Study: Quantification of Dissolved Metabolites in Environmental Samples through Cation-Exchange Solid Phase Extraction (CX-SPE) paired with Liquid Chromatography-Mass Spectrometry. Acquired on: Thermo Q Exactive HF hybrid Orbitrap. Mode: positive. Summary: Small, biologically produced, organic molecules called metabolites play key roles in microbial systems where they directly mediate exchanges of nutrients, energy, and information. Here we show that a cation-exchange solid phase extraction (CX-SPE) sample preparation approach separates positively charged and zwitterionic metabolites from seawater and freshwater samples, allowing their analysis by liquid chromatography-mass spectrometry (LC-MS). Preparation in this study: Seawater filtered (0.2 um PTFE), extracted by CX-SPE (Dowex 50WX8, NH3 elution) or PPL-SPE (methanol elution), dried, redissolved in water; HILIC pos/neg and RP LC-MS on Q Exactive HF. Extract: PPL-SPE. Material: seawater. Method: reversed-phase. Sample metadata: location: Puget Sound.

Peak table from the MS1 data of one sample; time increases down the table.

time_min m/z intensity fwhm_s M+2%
10.49 216.097 1.7e5 12 -
10.49 402.250 7.6e4 21 -
10.49 461.215 7.3e4 4 -
10.50 102.092 1.8e5 9 -
10.50 106.029 9.6e4 262 -
10.50 162.985 7.6e4 230 -
10.51 102.041 6.6e4 4 -
10.52 347.212 1.5e5 3 -
10.52 188.564 4.3e5 5 -
10.52 327.253 2.5e5 5 -
10.53 437.175 6.8e4 6 -
10.53 600.469 8.4e4 4 -
10.53 438.083 6.4e4 4 -
10.54 556.443 2.6e5 3 -
10.54 109.042 6.6e4 59 -
10.55 512.417 4.3e5 3 5
10.55 124.041 1.0e5 6 -
10.55 288.939 9.7e4 54 -
10.55 233.136 6.7e4 4 -
10.55 327.078 3.9e5 3 -
10.56 372.136 1.3e5 3 -
10.56 407.337 6.6e4 2 -
10.57 437.215 1.7e5 4 -
10.57 336.311 1.5e5 4 -
10.57 192.062 1.4e5 436 -
10.57 281.248 8.6e4 5 -
10.57 380.337 3.4e5 4 -
10.57 311.164 1.1e5 3 -
10.57 429.319 7.7e4 6 -
10.57 363.311 7.6e4 4 -
10.57 341.267 6.6e4 3 -
10.59 408.054 9.4e4 10 -
10.60 269.190 1.4e5 4 -
10.60 288.232 1.7e5 4 -
10.60 293.211 1.5e5 4 -
10.61 188.564 4.1e5 10 -
10.61 453.258 1.0e5 3 -
10.61 269.248 6.4e4 4 -
10.62 276.913 1.7e5 369 -
10.62 124.041 1.0e5 6 -
10.63 233.194 3.9e5 3 -
10.64 212.033 7.4e4 385 -
10.64 105.034 1.3e5 7 -
10.66 279.159 4.9e5 6 -
10.66 360.181 3.3e5 6 -
10.66 301.141 1.4e5 6 -
10.66 232.081 6.8e4 5 -
10.66 343.154 4.5e5 7 -
10.66 502.349 7.4e4 5 -
10.67 388.212 4.8e5 6 -
10.67 600.469 6.4e4 3 -
10.69 480.336 9.9e4 5 -
10.69 277.180 1.1e5 4 -
10.69 458.322 9.2e4 5 -
10.69 219.607 9.2e4 3 -
10.69 556.443 8.1e4 3 -
10.70 512.417 1.1e5 4 -
10.71 324.217 1.2e5 6 -
10.71 205.086 7.4e4 3 -
10.71 271.206 2.0e5 3 -
10.71 468.390 1.4e5 3 -
10.72 307.911 7.8e4 124 -
10.72 424.364 1.8e5 4 -
10.72 285.112 9.7e4 4 -
10.73 228.232 1.1e5 5 -
10.74 363.311 8.1e4 3 -
10.74 380.338 1.9e5 3 -
10.75 319.285 1.2e5 3 -
10.75 336.311 1.8e5 3 -
10.75 590.427 8.0e4 5 -
10.75 678.480 7.3e4 5 -
10.75 324.843 6.7e4 28 -
10.76 91.030 1.3e5 113 -
10.76 124.041 1.1e5 13 -
10.76 275.258 1.0e5 3 -
10.76 634.453 6.9e4 6 -
10.77 188.564 3.3e5 2 -
10.77 347.212 3.8e5 3 -
10.77 546.401 9.5e4 5 -
10.77 211.581 7.3e4 3 -
10.78 502.375 1.1e5 5 -
10.78 166.065 1.3e5 360 -
10.79 278.910 1.0e5 386 -
10.80 102.092 1.7e5 11 -
10.80 414.322 1.4e5 6 -
10.80 458.348 1.1e5 6 -
10.81 420.290 1.2e5 3 -
10.81 208.117 6.4e4 6 -
10.81 188.564 3.6e5 2 -
10.82 281.169 7.9e4 3 -
10.82 286.942 2.2e5 391 -
10.82 332.295 1.1e5 9 -
10.83 238.199 6.7e4 3 -
10.83 188.564 3.2e5 2 -
10.83 326.269 7.9e4 6 -
10.84 370.296 1.9e5 6 -
10.84 333.106 1.1e5 4 -
10.84 365.230 8.6e4 4 -
10.84 102.041 8.3e4 16 -
10.84 375.251 6.7e4 7 -
10.84 360.275 3.4e5 5 -
10.84 305.248 7.2e4 3 -
10.84 388.306 6.9e4 5 -
10.84 232.128 6.6e4 5 -
10.85 297.083 1.9e5 3 -
10.85 371.102 1.0e5 3 -
10.85 223.064 1.6e5 3 -
10.85 391.109 9.9e4 3 -
10.86 411.094 2.5e5 3 18
10.86 406.139 1.5e5 3 21
10.86 390.111 1.3e5 3 -
10.86 434.170 1.2e5 3 -
10.86 190.072 9.8e4 3 -
10.86 234.547 6.6e4 2 -
10.87 548.244 6.5e4 5 -
10.88 188.564 3.1e5 2 -
10.89 267.175 2.2e5 4 -
10.89 570.458 1.6e5 4 -
10.90 123.545 1.4e5 218 -
10.91 102.092 1.7e5 12 -
10.91 232.170 7.5e4 3 -
10.91 526.432 4.2e5 3 -
10.91 188.564 3.5e5 2 -
10.91 115.016 1.7e5 341 -
10.92 124.041 9.7e4 3 -
10.93 114.018 3.0e5 308 -
10.93 95.050 2.4e5 21 -
10.94 188.564 2.9e5 2 -
10.94 205.086 2.5e5 3 -
10.94 190.050 2.4e5 3 -
10.94 332.965 2.1e5 5 -
10.94 412.249 1.4e5 3 -
10.94 343.097 1.2e5 3 -
10.94 351.100 1.0e5 3 -
10.94 330.170 8.2e4 3 -
10.94 217.076 7.4e4 3 -
10.95 443.335 1.5e5 4 -
10.95 421.353 9.8e4 3 -
10.95 271.206 7.7e4 4 -
10.96 283.263 3.7e5 4 -
10.96 111.021 3.6e5 18 -
10.96 231.654 7.1e4 4 -
10.96 91.030 1.2e5 15 -
10.96 265.253 6.6e4 4 -
10.97 297.243 2.3e5 7 -
10.97 377.327 1.5e5 4 -
10.98 355.282 1.0e5 4 -
10.98 399.309 8.9e4 4 -
10.98 350.327 3.4e5 4 -
10.98 124.041 9.8e4 9 -
10.98 333.300 8.3e4 5 -
10.98 151.097 7.5e4 3 -
10.99 94.546 1.4e5 12 -
10.99 269.190 1.1e5 5 -
10.99 303.232 8.1e4 7 -
10.99 378.358 6.7e4 4 -
11.00 329.211 1.1e5 3 -
11.01 188.564 3.0e5 4 -
11.02 279.232 1.7e5 12 -
11.02 311.256 6.4e4 4 -
11.03 388.270 2.6e5 5 -
11.03 393.225 7.5e4 4 -
11.03 230.618 1.3e5 3 -
11.03 251.131 7.6e4 3 -
11.03 210.104 7.2e4 3 -
11.04 173.133 3.1e5 3 -
11.04 231.625 2.7e5 3 -
11.04 467.223 2.2e5 3 -
11.04 255.211 2.1e5 3 -
11.04 208.623 2.1e5 3 -
11.04 462.243 1.2e5 3 -
11.04 299.201 7.6e4 5 -
11.04 301.217 6.7e4 3 -
11.04 421.217 6.6e4 3 -
11.04 211.112 1.2e5 2 -
11.04 325.238 7.0e4 5 -
11.05 330.337 1.5e5 3 -
11.05 393.305 1.2e5 4 -
11.08 188.564 2.9e5 2 -
11.08 540.333 6.6e4 6 -
11.08 102.092 1.5e5 2 -
11.09 496.307 7.1e4 7 -
11.10 124.042 9.6e4 3 -
11.11 414.304 8.3e4 9 -
11.12 188.564 3.4e5 7 -
11.12 102.092 1.6e5 5 -
11.14 123.551 1.2e5 249 -
11.15 408.254 3.2e5 7 -
11.15 452.280 1.9e5 7 -
11.15 255.232 6.8e4 4 -
11.16 95.044 1.6e5 354 -
11.17 124.041 9.7e4 4 -
11.17 436.285 6.8e4 5 -
11.20 296.971 2.7e5 423 -
11.20 111.021 3.4e5 11 -
11.21 188.564 3.3e5 2 -
11.22 102.042 6.8e4 4 -
11.22 364.227 2.3e5 3 -
11.22 414.304 9.9e4 4 -
11.22 124.041 9.0e4 5 -
